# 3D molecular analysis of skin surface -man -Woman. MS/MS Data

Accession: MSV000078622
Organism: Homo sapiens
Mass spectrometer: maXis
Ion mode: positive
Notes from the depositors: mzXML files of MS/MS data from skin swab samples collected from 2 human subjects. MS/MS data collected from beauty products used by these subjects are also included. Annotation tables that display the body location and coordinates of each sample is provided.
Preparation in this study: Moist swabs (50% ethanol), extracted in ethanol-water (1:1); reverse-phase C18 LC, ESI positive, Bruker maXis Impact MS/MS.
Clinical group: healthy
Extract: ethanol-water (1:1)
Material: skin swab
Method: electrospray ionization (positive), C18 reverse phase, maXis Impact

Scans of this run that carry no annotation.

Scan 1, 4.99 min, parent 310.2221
103.0934 | 500 / 105.0769 | 693 / 139.9018 | 467 / 171.1380 | 532 / 179.1060 | 548 / 183.1176 | 822 / 211.1313 | 838 / 229.9819 | 709 / 263.2090 | 741 / 263.9295 | 677 / 291.1727 | 419 / 293.2103 | 999 / 295.1865 | 548 / 308.2517 | 709

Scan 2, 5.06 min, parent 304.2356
108.0967 | 147 / 151.1535 | 147 / 186.8226 | 162 / 195.1743 | 150 / 218.1043 | 162 / 238.2543 | 189 / 241.9638 | 150 / 243.0670 | 150 / 257.0021 | 226 / 268.2621 | 755 / 283.8071 | 165 / 286.2731 | 999 / 287.2815 | 150 / 288.2777 | 263

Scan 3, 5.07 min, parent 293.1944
102.0917 | 160 / 102.8652 | 150 / 133.0698 | 164 / 149.8255 | 139 / 151.1143 | 175 / 160.1353 | 999 / 160.1597 | 124 / 161.1415 | 186 / 173.9662 | 157 / 209.1149 | 124 / 255.2282 | 190 / 273.2124 | 394 / 291.1081 | 150 / 291.1590 | 160

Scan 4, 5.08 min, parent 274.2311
83.9610 | 233 / 95.0866 | 264 / 140.1194 | 300 / 160.0565 | 274 / 169.1212 | 217 / 188.9830 | 233 / 221.9564 | 305 / 223.1290 | 228 / 225.1817 | 243 / 232.8699 | 274 / 238.2564 | 238 / 256.2633 | 999 / 257.1234 | 202 / 272.1960 | 217

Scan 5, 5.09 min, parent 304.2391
201.1606 | 713 / 211.0821 | 927 / 214.2103 | 731 / 228.2379 | 696 / 243.0143 | 910 / 245.0006 | 696 / 258.2094 | 696 / 263.1186 | 749 / 265.0168 | 999 / 269.2580 | 749 / 276.8935 | 696 / 285.2707 | 696 / 287.2808 | 910 / 297.0047 | 910

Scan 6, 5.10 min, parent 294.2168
81.0135 | 999 / 91.0421 | 620 / 97.0682 | 817 / 129.0694 | 666 / 133.0698 | 620 / 140.9842 | 711 / 142.1235 | 696 / 160.1333 | 757 / 171.8389 | 757 / 191.1146 | 726 / 210.9000 | 636 / 235.1164 | 681 / 254.1644 | 696 / 292.1548 | 726

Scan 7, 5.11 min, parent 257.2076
166.9750 | 999 / 167.1396 | 942 / 183.9157 | 769 / 196.0428 | 115 / 213.1254 | 923 / 216.1282 | 807 / 223.1648 | 807 / 237.9352 | 634 / 238.9000 | 865 / 239.2077 | 826 / 239.2446 | 576

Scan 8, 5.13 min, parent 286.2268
98.9792 | 352 / 100.0790 | 295 / 125.0967 | 331 / 158.1214 | 274 / 167.0469 | 338 / 190.9935 | 239 / 206.7791 | 288 / 215.2045 | 317 / 225.1450 | 267 / 228.1266 | 295 / 267.9631 | 366 / 268.2630 | 999 / 269.2654 | 274 / 284.1491 | 204

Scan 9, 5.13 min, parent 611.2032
125.1034 | 870 / 201.9176 | 773 / 211.1717 | 725 / 238.1499 | 757 / 309.1781 | 709 / 359.0074 | 709 / 425.3063 | 870 / 452.6583 | 773 / 521.3246 | 790 / 577.7426 | 999 / 592.2927 | 757 / 609.1288 | 725 / 609.3011 | 725 / 609.3940 | 725

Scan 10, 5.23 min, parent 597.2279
125.1012 | 914 / 294.1823 | 813 / 357.0685 | 728 / 368.2170 | 964 / 378.0961 | 779 / 436.0187 | 999 / 457.2512 | 694 / 493.1371 | 762 / 496.2708 | 728 / 500.3665 | 762 / 507.0838 | 964 / 553.3580 | 762 / 583.3096 | 728 / 595.3432 | 999

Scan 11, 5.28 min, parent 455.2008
173.0777 | 315 / 204.9917 | 383 / 210.1234 | 368 / 240.7397 | 398 / 251.1658 | 285 / 268.2642 | 346 / 326.8815 | 285 / 394.3051 | 360 / 419.7312 | 293 / 426.0537 | 360 / 429.1523 | 293 / 446.2502 | 353 / 453.1682 | 999 / 453.2854 | 533

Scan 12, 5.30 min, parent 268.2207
120.9584 | 769 / 125.0967 | 753 / 160.0489 | 753 / 183.0126 | 507 / 190.7983 | 769 / 194.0861 | 524 / 211.2122 | 458 / 212.2024 | 917 / 233.9917 | 851 / 236.0051 | 246 / 240.9588 | 999 / 242.2238 | 688 / 251.1972 | 426 / 266.1939 | 491

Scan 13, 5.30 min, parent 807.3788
125.9930 | 205 / 216.0900 | 257 / 268.2661 | 201 / 274.8937 | 201 / 335.3011 | 292 / 371.3239 | 196 / 393.1834 | 218 / 393.3081 | 999 / 393.3710 | 236 / 394.3049 | 380 / 395.3091 | 205 / 397.2542 | 196 / 474.2094 | 201 / 633.0267 | 201

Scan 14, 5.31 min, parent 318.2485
110.9098 | 157 / 123.1185 | 229 / 232.7575 | 151 / 252.2727 | 179 / 261.1049 | 154 / 279.9849 | 179 / 282.2793 | 320 / 282.3267 | 163 / 283.2818 | 324 / 286.9165 | 157 / 290.1582 | 195 / 300.2928 | 999 / 301.2902 | 220 / 316.3209 | 223

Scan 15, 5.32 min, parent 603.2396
106.8897 | 292 / 125.0999 | 450 / 135.0905 | 277 / 227.1245 | 707 / 243.2345 | 277 / 397.2219 | 999 / 415.2327 | 687 / 416.2375 | 326 / 567.3162 | 475 / 568.3073 | 371 / 569.3212 | 247 / 585.3264 | 594 / 586.3323 | 366 / 601.3488 | 371

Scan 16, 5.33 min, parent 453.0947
97.0642 | 610 / 107.0914 | 584 / 163.0765 | 558 / 242.1216 | 675 / 276.2017 | 558 / 314.9925 | 519 / 333.8110 | 610 / 360.2639 | 545 / 393.3253 | 532 / 433.2842 | 571 / 437.3032 | 558 / 450.3831 | 571 / 451.2475 | 571 / 451.2767 | 999

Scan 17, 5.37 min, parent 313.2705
91.0592 | 270 / 94.9644 | 297 / 112.9921 | 304 / 115.0426 | 398 / 119.0901 | 270 / 149.1321 | 344 / 165.1338 | 270 / 170.9765 | 310 / 219.0222 | 270 / 234.0648 | 331 / 252.9286 | 297 / 268.2640 | 999 / 269.2614 | 331 / 301.0964 | 277

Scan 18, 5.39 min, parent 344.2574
112.0823 | 378 / 205.0230 | 450 / 226.2580 | 360 / 263.2681 | 459 / 270.7359 | 441 / 278.2826 | 711 / 279.2870 | 405 / 288.2704 | 378 / 308.2970 | 999 / 309.2907 | 558 / 309.3356 | 360 / 326.3047 | 972 / 329.2750 | 441 / 336.1385 | 540

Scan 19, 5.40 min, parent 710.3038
161.1308 | 580 / 199.1701 | 604 / 247.0638 | 518 / 291.2167 | 493 / 299.1623 | 530 / 360.0526 | 505 / 366.2995 | 999 / 429.2510 | 542 / 432.9780 | 493 / 455.2616 | 641 / 536.5370 | 629 / 537.9069 | 493 / 653.4311 | 530 / 686.5281 | 555

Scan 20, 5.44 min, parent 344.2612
111.1301 | 59 / 113.1382 | 57 / 157.0224 | 58 / 211.1025 | 62 / 225.2197 | 65 / 278.2864 | 112 / 279.2853 | 111 / 291.2724 | 104 / 292.1312 | 56 / 308.2946 | 999 / 309.2982 | 207 / 310.2991 | 67 / 326.3081 | 169 / 327.3095 | 84

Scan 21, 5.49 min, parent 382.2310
194.1279 | 666 / 210.9060 | 722 / 226.9503 | 648 / 249.1423 | 925 / 256.0176 | 962 / 294.2132 | 777 / 295.9361 | 999 / 300.0859 | 851 / 320.9616 | 629 / 333.9608 | 722 / 341.2441 | 610 / 361.3419 | 758 / 365.2334 | 944 / 366.2457 | 740

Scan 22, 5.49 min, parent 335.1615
115.1153 | 655 / 129.0719 | 982 / 135.0005 | 775 / 255.0887 | 551 / 265.1096 | 913 / 273.0134 | 792 / 273.0660 | 758 / 292.0089 | 844 / 295.2278 | 638 / 311.1447 | 999 / 331.6967 | 689 / 332.3089 | 689 / 333.1140 | 569 / 333.3101 | 569

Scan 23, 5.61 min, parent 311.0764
84.8807 | 333 / 125.0635 | 403 / 142.9391 | 999 / 143.0927 | 412 / 160.1423 | 421 / 161.1004 | 438 / 259.1987 | 307 / 259.8687 | 324 / 268.2566 | 315 / 291.1967 | 386 / 294.9270 | 359 / 297.1216 | 429 / 308.1646 | 333 / 309.1491 | 429

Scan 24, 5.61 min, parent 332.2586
97.8541 | 299 / 105.0321 | 378 / 111.0442 | 283 / 193.1200 | 464 / 207.9973 | 189 / 277.2449 | 149 / 296.2990 | 322 / 298.2959 | 267 / 313.1240 | 307 / 313.1733 | 378 / 314.3035 | 999 / 315.3070 | 244 / 330.0795 | 385 / 330.3205 | 315

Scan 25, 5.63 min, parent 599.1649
154.8606 | 440 / 177.9709 | 532 / 303.0960 | 376 / 311.1320 | 999 / 312.2268 | 587 / 322.2393 | 467 / 335.1912 | 403 / 427.2956 | 449 / 435.2259 | 440 / 454.0319 | 367 / 464.0855 | 385 / 509.1523 | 431 / 569.2751 | 596 / 597.3356 | 412

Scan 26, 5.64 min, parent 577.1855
142.9429 | 319 / 205.1117 | 305 / 291.9172 | 291 / 311.1255 | 999 / 393.0341 | 257 / 401.0438 | 326 / 401.2630 | 250 / 489.8465 | 326 / 503.3227 | 264 / 514.0945 | 319 / 531.2869 | 250 / 537.2526 | 305 / 561.3876 | 381 / 575.3121 | 326

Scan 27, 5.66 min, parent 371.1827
127.1170 | 521 / 196.9216 | 354 / 255.2307 | 787 / 267.7811 | 336 / 268.2608 | 990 / 291.2036 | 407 / 292.2572 | 380 / 292.9176 | 398 / 309.7667 | 336 / 309.9698 | 336 / 311.1273 | 999 / 314.9931 | 362 / 351.2491 | 389 / 369.3026 | 389

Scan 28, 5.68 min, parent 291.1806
116.1101 | 769 / 146.1221 | 413 / 158.9709 | 643 / 160.1348 | 999 / 181.0474 | 655 / 192.1698 | 551 / 193.1144 | 448 / 207.0540 | 494 / 221.0887 | 517 / 249.1076 | 494 / 257.1937 | 505 / 271.1292 | 436 / 275.2042 | 448 / 289.1288 | 436

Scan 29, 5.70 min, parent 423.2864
83.8900 | 477 / 124.1195 | 469 / 223.0698 | 433 / 225.2716 | 451 / 252.9543 | 398 / 275.2473 | 407 / 291.1968 | 398 / 295.2039 | 486 / 320.2928 | 999 / 320.3281 | 416 / 321.2985 | 424 / 362.9893 | 495 / 379.2582 | 477 / 423.2861 | 416

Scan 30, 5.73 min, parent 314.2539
99.0487 | 282 / 120.0739 | 320 / 140.8900 | 230 / 144.9939 | 301 / 147.0208 | 327 / 149.0619 | 230 / 159.0062 | 307 / 199.1732 | 307 / 223.0521 | 288 / 275.1351 | 282 / 279.2267 | 269 / 295.2143 | 314 / 296.2957 | 999 / 297.3015 | 551

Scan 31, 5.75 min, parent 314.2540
84.9578 | 448 / 182.0854 | 375 / 200.7632 | 406 / 223.0640 | 281 / 227.0224 | 406 / 265.9186 | 354 / 275.9147 | 500 / 295.2725 | 656 / 296.2921 | 999 / 296.3143 | 541 / 297.3065 | 500 / 298.1965 | 270 / 312.2129 | 312 / 312.3078 | 333

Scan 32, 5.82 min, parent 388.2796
95.0964 | 351 / 134.0981 | 359 / 141.0152 | 381 / 173.0857 | 351 / 269.2473 | 999 / 270.2521 | 503 / 277.9678 | 336 / 340.0653 | 374 / 345.9954 | 336 / 349.1749 | 404 / 371.3898 | 374 / 371.9653 | 412 / 386.3242 | 656 / 388.2767 | 618

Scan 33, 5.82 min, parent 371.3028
189.0681 | 307 / 278.9940 | 435 / 282.2788 | 999 / 283.2695 | 401 / 284.2805 | 341 / 292.9926 | 393 / 311.1729 | 341 / 338.2622 | 205 / 349.7553 | 367 / 350.1908 | 350 / 353.1913 | 248 / 354.9587 | 316 / 369.2596 | 376 / 369.2857 | 333

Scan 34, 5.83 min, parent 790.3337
135.0006 | 892 / 228.2142 | 981 / 305.9052 | 803 / 309.2032 | 946 / 334.2227 | 714 / 375.2077 | 749 / 415.2874 | 714 / 454.7870 | 821 / 469.9255 | 749 / 646.2946 | 714 / 691.5021 | 821 / 747.9098 | 928 / 787.4785 | 714 / 787.9979 | 999

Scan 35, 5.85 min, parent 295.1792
107.0731 | 175 / 145.0992 | 179 / 159.1341 | 170 / 160.1355 | 999 / 161.1436 | 373 / 192.8242 | 218 / 195.2135 | 233 / 221.2338 | 233 / 237.1838 | 218 / 239.2354 | 175 / 269.1896 | 228 / 279.2997 | 228 / 293.1797 | 194 / 293.2471 | 398

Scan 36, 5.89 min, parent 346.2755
133.0493 | 624 / 141.0836 | 638 / 197.0752 | 611 / 210.1524 | 611 / 218.1222 | 611 / 240.2708 | 541 / 303.0682 | 708 / 304.9487 | 513 / 305.1190 | 611 / 305.2386 | 555 / 307.2536 | 583 / 328.3227 | 999 / 328.9899 | 708 / 344.2245 | 680

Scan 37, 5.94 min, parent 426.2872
122.1148 | 562 / 150.0159 | 672 / 161.0200 | 765 / 306.1561 | 703 / 307.2678 | 999 / 322.1752 | 672 / 325.6600 | 609 / 335.0930 | 750 / 347.1478 | 265 / 371.2558 | 624 / 380.3832 | 484 / 424.2327 | 672

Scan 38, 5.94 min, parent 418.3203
102.1020 | 885 / 120.0020 | 999 / 176.9478 | 590 / 222.8739 | 590 / 227.1304 | 803 / 296.2993 | 835 / 297.2969 | 557 / 312.3290 | 655 / 313.3275 | 557 / 334.9619 | 868 / 337.2055 | 655 / 400.3828 | 655 / 416.2534 | 835 / 416.3834 | 590

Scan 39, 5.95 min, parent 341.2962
103.0795 | 597 / 125.9196 | 625 / 139.0044 | 652 / 164.0797 | 527 / 164.9220 | 486 / 228.1001 | 527 / 254.9746 | 666 / 267.1955 | 652 / 281.0688 | 736 / 283.2147 | 513 / 296.2924 | 999 / 297.3073 | 500 / 325.2615 | 625 / 339.1670 | 555

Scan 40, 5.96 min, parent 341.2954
135.0052 | 691 / 168.8756 | 691 / 175.1627 | 737 / 177.0403 | 568 / 196.1349 | 599 / 205.0945 | 568 / 218.1046 | 722 / 267.9831 | 968 / 296.3002 | 999 / 297.3001 | 599 / 323.1508 | 676 / 326.2705 | 614 / 339.3500 | 568 / 341.2993 | 937

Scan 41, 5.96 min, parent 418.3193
190.0270 | 689 / 207.1917 | 826 / 230.1391 | 878 / 306.6923 | 637 / 313.2086 | 620 / 337.1650 | 724 / 339.2070 | 724 / 356.3622 | 724 / 356.8996 | 844 / 359.1739 | 964 / 361.9323 | 568 / 374.3370 | 930 / 399.2484 | 775 / 418.3181 | 999

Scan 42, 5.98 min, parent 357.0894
129.0559 | 510 / 132.0640 | 532 / 135.0051 | 879 / 222.9062 | 619 / 263.2381 | 488 / 314.1906 | 923 / 315.1767 | 488 / 321.2823 | 640 / 321.3166 | 608 / 331.1988 | 803 / 332.1897 | 901 / 340.2704 | 532 / 355.1557 | 999 / 355.2748 | 684

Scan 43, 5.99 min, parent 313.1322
135.0051 | 693 / 142.9974 | 532 / 149.0739 | 629 / 178.8558 | 612 / 182.9077 | 999 / 235.0982 | 758 / 236.8007 | 451 / 259.1633 | 773 / 268.0871 | 580 / 279.2596 | 548 / 282.1736 | 596 / 295.2208 | 580 / 296.2885 | 451 / 311.2427 | 403

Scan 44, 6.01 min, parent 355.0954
101.0450 | 275 / 136.1660 | 241 / 169.9816 | 251 / 185.0482 | 275 / 227.0402 | 241 / 241.1754 | 266 / 296.2887 | 362 / 313.1838 | 999 / 314.1887 | 266 / 315.1838 | 550 / 327.2453 | 261 / 338.3423 | 497 / 353.2547 | 338 / 353.3044 | 381

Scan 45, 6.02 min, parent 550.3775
177.1303 | 999 / 205.0802 | 507 / 236.1369 | 816 / 245.1411 | 746 / 277.1754 | 507 / 345.1482 | 633 / 355.1497 | 577 / 368.8781 | 718 / 378.2202 | 633 / 492.1790 | 577 / 513.4042 | 718 / 544.2910 | 549 / 547.3643 | 844 / 548.3201 | 633

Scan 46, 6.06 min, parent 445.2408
126.0557 | 624 / 222.1642 | 593 / 292.1041 | 640 / 311.0638 | 577 / 327.2776 | 500 / 350.9432 | 687 / 365.1496 | 765 / 365.9182 | 749 / 385.1988 | 937 / 386.7392 | 531 / 397.8538 | 687 / 404.2500 | 921 / 442.1277 | 609 / 443.1786 | 999

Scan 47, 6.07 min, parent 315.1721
96.0164 | 352 / 127.0182 | 464 / 135.0074 | 746 / 145.1567 | 394 / 159.0764 | 999 / 209.0720 | 450 / 230.9972 | 338 / 255.2444 | 760 / 279.2265 | 436 / 292.7064 | 521 / 295.1833 | 450 / 298.1275 | 507 / 313.1239 | 605 / 313.2431 | 647

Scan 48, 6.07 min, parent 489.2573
128.0677 | 591 / 173.0882 | 619 / 202.9598 | 619 / 221.1420 | 999 / 256.8620 | 662 / 344.1506 | 732 / 383.1550 | 662 / 390.1946 | 619 / 397.2547 | 633 / 424.1871 | 591 / 470.2660 | 675 / 483.7520 | 887 / 487.1632 | 633 / 487.4092 | 633

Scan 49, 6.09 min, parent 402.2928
164.1049 | 341 / 228.0366 | 441 / 259.3075 | 310 / 281.2464 | 317 / 283.2718 | 999 / 284.2616 | 635 / 297.2903 | 395 / 301.1725 | 310 / 332.9503 | 302 / 344.1615 | 557 / 382.3723 | 325 / 383.2574 | 310 / 400.3447 | 341 / 400.3798 | 472

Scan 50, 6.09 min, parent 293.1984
151.9914 | 196 / 160.1350 | 999 / 160.9920 | 184 / 161.1371 | 163 / 163.1478 | 201 / 204.1152 | 192 / 209.8610 | 176 / 212.9772 | 142 / 222.1166 | 234 / 236.1092 | 238 / 261.0022 | 259 / 273.2159 | 297 / 274.2245 | 167 / 277.1718 | 176

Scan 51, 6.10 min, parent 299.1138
126.9442 | 59 / 140.1468 | 461 / 166.1788 | 441 / 241.0084 | 470 / 257.2437 | 999 / 258.2480 | 451 / 284.7065 | 421

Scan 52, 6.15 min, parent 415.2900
120.1065 | 469 / 135.0028 | 617 / 147.1245 | 573 / 281.2491 | 617 / 287.1293 | 460 / 295.2673 | 999 / 296.2676 | 434 / 353.0676 | 478 / 371.2247 | 443 / 372.1646 | 391 / 382.7227 | 426 / 398.1595 | 391 / 398.3183 | 539 / 413.3834 | 460

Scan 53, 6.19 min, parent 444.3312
192.1424 | 513 / 209.1210 | 684 / 215.0561 | 552 / 247.1299 | 447 / 253.1823 | 618 / 308.2277 | 460 / 312.2093 | 460 / 336.3289 | 526 / 338.3025 | 565 / 338.3400 | 999 / 366.1925 | 631 / 384.9648 | 592 / 397.1717 | 513 / 400.2073 | 618

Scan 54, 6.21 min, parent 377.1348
93.0718 | 85 / 123.0467 | 94 / 214.9191 | 105 / 297.2412 | 999 / 297.9664 | 47 / 298.2423 | 138 / 299.2525 | 143 / 301.8987 | 52 / 374.3566 | 132 / 375.0807 | 96

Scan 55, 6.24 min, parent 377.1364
113.0982 | 136 / 113.8720 | 130 / 169.2018 | 172 / 173.8905 | 113 / 222.0785 | 145 / 223.2544 | 125 / 230.7436 | 166 / 297.2397 | 999 / 298.2443 | 314 / 315.0995 | 119 / 319.1927 | 116 / 331.1777 | 125 / 332.2361 | 116 / 348.7404 | 231

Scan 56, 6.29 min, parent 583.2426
133.1070 | 614 / 167.9232 | 728 / 227.2087 | 657 / 241.2193 | 728 / 257.8364 | 657 / 293.2113 | 714 / 397.2241 | 614 / 419.1213 | 614 / 495.7760 | 685 / 541.3345 | 856 / 548.8751 | 799 / 575.3223 | 628 / 580.8696 | 999 / 581.4578 | 742

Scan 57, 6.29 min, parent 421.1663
87.0469 | 803 / 105.0691 | 767 / 121.0661 | 857 / 122.9234 | 999 / 145.9470 | 750 / 147.0791 | 839 / 154.1289 | 785 / 293.1772 | 874 / 319.1895 | 785 / 341.2567 | 803 / 368.2068 | 803 / 398.2440 | 946 / 419.2110 | 767 / 419.2599 | 839

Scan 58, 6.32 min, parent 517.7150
173.0835 | 634 / 199.0557 | 634 / 227.1278 | 999 / 232.1304 | 553 / 237.2243 | 540 / 245.1418 | 540 / 373.2568 | 689 / 379.1932 | 662 / 387.1787 | 675 / 396.9188 | 621 / 473.0896 | 823 / 515.3541 | 945 / 515.3870 | 904 / 517.7208 | 810

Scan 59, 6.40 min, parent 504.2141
88.0802 | 582 / 255.2352 | 544 / 283.2615 | 999 / 346.2622 | 708 / 355.1764 | 620 / 363.3184 | 670 / 369.1653 | 645 / 420.9152 | 696 / 447.7910 | 696 / 449.1310 | 645 / 460.2271 | 556 / 484.8869 | 569 / 485.2858 | 620 / 502.4528 | 582

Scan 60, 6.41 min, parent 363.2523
99.1221 | 563 / 210.0661 | 577 / 225.1494 | 666 / 251.0908 | 474 / 296.2925 | 704 / 301.1440 | 999 / 302.1372 | 538 / 302.1650 | 653 / 303.1482 | 602 / 319.9218 | 525 / 325.1575 | 487 / 333.1724 | 730 / 334.1902 | 577 / 356.2385 | 704
